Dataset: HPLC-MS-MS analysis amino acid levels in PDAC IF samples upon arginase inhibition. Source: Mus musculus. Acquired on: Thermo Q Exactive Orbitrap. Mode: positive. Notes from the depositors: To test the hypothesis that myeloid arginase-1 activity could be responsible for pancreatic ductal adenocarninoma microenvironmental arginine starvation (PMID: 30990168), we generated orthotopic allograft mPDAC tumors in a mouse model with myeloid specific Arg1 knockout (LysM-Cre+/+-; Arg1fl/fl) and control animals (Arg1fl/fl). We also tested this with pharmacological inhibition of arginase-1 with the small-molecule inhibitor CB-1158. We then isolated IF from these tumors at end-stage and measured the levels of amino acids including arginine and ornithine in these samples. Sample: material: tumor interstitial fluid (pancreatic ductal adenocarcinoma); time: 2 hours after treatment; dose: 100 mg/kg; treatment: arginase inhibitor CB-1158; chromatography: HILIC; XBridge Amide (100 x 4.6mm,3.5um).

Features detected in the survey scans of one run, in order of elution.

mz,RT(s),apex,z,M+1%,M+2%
198.1233,519,5.3e5,-,-,-
230.1575,519,1.8e5,-,-,-
140.1079,519,1.1e5,-,-,-
121.0623,519,1.1e5,-,-,-
262.1282,521,2.9e5,-,-,-
403.1940,521,2.8e5,-,-,-
173.0919,521,2.5e5,-,-,-
115.0694,521,2.3e5,-,-,-
284.1058,521,2.2e5,-,-,-
405.6339,521,2.0e5,-,-,-
98.9832,521,1.8e5,-,-,-
191.1023,521,1.5e5,-,-,-
140.0428,521,1.1e5,-,-,-
290.0855,521,9.6e4,-,-,-
64.5264,522,7.6e5,-,-,-
124.9989,522,7.4e5,-,-,-
146.0922,522,6.4e5,-,-,-
148.0493,522,2.7e5,-,-,-
362.0832,522,2.3e5,-,-,-
408.6426,522,2.2e5,-,-,-
192.0239,522,2.1e5,-,-,-
357.2121,522,2.0e5,-,-,-
470.2248,522,1.8e5,-,-,-
119.0581,522,1.8e5,-,-,-
386.1675,522,1.7e5,-,-,-
71.0722,522,1.6e5,-,-,-
237.1806,522,1.6e5,-,-,-
348.0887,522,1.3e5,-,-,-
171.0633,522,1.1e5,-,-,-
98.9818,522,1.1e5,-,-,-
64.7772,522,1.1e5,-,-,-
83.0615,522,9.7e4,-,-,-
217.1540,522,8.3e4,-,-,-
117.1021,522,7.9e4,-,-,-
74.0151,522,6.8e4,-,-,-
153.0706,524,7.8e5,-,-,-
131.0338,524,3.6e5,-,-,-
189.1230,524,2.2e5,-,-,-
256.1874,524,2.1e5,-,-,-
164.0917,524,1.6e5,-,-,-
101.0344,524,1.4e5,-,-,-
364.0634,524,1.3e5,-,-,-
199.0009,524,6.3e4,-,-,-
258.0599,525,4.2e5,-,-,-
75.0569,525,1.8e5,-,-,-
89.0547,525,1.7e5,-,-,-
227.0334,525,1.5e5,-,-,-
189.0865,525,8.3e4,-,-,-
129.0656,526,7.8e5,1,16,-
147.0691,526,7.1e5,-,-,-
336.0867,526,6.3e5,-,-,-
151.1363,526,4.5e5,-,-,-
117.0656,526,3.4e5,-,-,-
213.1229,526,3.4e5,-,-,-
258.2661,526,3.3e5,-,-,-
219.0972,526,3.1e5,-,-,-
207.9979,526,3.0e5,-,-,-
60.0809,526,1.7e5,-,-,-
465.0996,526,1.5e5,-,-,-
486.2197,526,1.3e5,-,-,-
114.0548,526,9.0e4,-,-,-
110.0599,526,8.6e4,-,-,-
193.1543,528,5.7e5,-,-,-
148.0522,528,5.5e5,-,-,-
473.1639,528,5.5e5,-,-,-
70.0651,528,4.9e5,-,-,-
131.0468,528,2.8e5,-,-,-
147.0964,528,2.6e5,-,-,-
153.0768,528,1.6e5,-,-,-
495.1464,528,1.6e5,-,-,-
385.1279,528,1.5e5,-,-,-
190.1183,528,1.2e5,-,-,-
369.2120,528,1.1e5,-,-,-
176.1390,528,9.4e4,-,-,-
158.1174,528,7.8e4,-,-,-
128.0704,529,5.4e5,-,-,-
86.0599,529,5.0e5,-,-,-
191.0399,529,2.1e5,-,-,-
148.0411,529,1.8e5,-,-,-
293.1450,529,1.7e5,-,-,-
332.0750,529,1.4e5,-,-,-
127.0865,529,1.2e5,-,-,-
156.0168,529,9.1e4,-,-,-
115.0631,529,7.8e4,-,-,-
82.0479,529,6.9e4,-,-,-
143.0816,529,5.7e4,-,-,-
205.1293,531,5.0e5,-,-,-
87.0439,531,4.7e5,-,-,-
222.1444,531,4.3e5,-,-,-
229.1178,531,3.0e5,-,-,-
261.1441,531,2.4e5,-,-,-
167.0215,531,2.0e5,-,-,-
77.0726,531,1.6e5,-,-,-
404.2056,531,9.4e4,-,-,-
262.2009,531,9.1e4,-,-,-
245.0437,531,7.3e4,-,-,-
207.0138,532,8.2e5,-,-,-
431.1178,532,7.4e5,-,-,-
152.1409,532,5.7e5,-,-,-
144.0655,532,5.0e5,-,-,-
